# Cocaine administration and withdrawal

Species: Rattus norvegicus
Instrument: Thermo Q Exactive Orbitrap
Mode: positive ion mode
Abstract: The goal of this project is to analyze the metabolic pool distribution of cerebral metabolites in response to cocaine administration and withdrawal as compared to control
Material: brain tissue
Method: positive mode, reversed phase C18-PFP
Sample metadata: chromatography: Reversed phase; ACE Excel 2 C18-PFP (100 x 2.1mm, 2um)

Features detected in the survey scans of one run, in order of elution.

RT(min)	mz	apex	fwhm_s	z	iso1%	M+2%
5.29	345.3	6.8e4	3	-	-	-
5.29	619.5	3.5e4	5	1	52	-
5.29	269.2	3.4e4	21	-	-	-
5.29	346.2	2.7e4	4	-	-	-
5.29	269.1	4.4e4	8	-	-	-
5.30	116.2	9.9e4	41	-	-	-
5.30	377.6	5.3e4	3	-	-	-
5.30	522.6	4.4e4	4	-	-	-
5.30	308.2	3.2e4	4	-	-	-
5.30	525.2	2.9e4	3	-	-	-
5.30	390.1	2.7e4	11	-	-	-
5.31	198.1	1.0e5	16	-	-	-
5.31	630.3	5.7e4	7	1	63	-
5.31	371.3	5.2e4	3	-	-	-
5.31	273.1	5.0e4	7	-	-	-
5.31	357.3	4.1e4	6	-	-	-
5.31	402.4	3.6e4	7	-	-	-
5.31	103.2	3.5e4	26	-	-	-
5.31	286.1	2.8e4	3	-	-	-
5.31	386.2	2.8e4	6	-	-	-
5.31	206.2	1.2e5	2	-	-	-
5.31	419.5	9.8e4	2	1	21	-
5.31	288.2	7.4e4	10	-	-	-
5.31	95.5	6.1e4	4	-	-	-
5.31	718.2	4.2e4	3	-	-	-
5.31	403.2	4.1e4	3	-	-	-
5.31	401.3	3.6e4	5	-	-	-
5.31	207.2	3.3e4	4	-	-	-
5.31	396.3	3.2e4	5	-	-	-
5.31	467.4	2.9e4	11	-	-	-
5.32	300.2	5.1e4	4	-	-	-
5.32	425.3	4.4e4	3	-	-	-
5.32	203.1	4.0e4	24	-	-	-
5.32	252.2	3.9e4	2	-	-	-
5.32	401.6	3.8e4	3	-	-	-
5.32	577.3	3.5e4	8	-	-	-
5.32	484.3	3.1e4	3	-	-	-
5.33	550.7	9.6e4	2	1	40	-
5.33	662.3	7.8e4	4	-	-	-
5.33	295.2	6.1e4	8	-	-	-
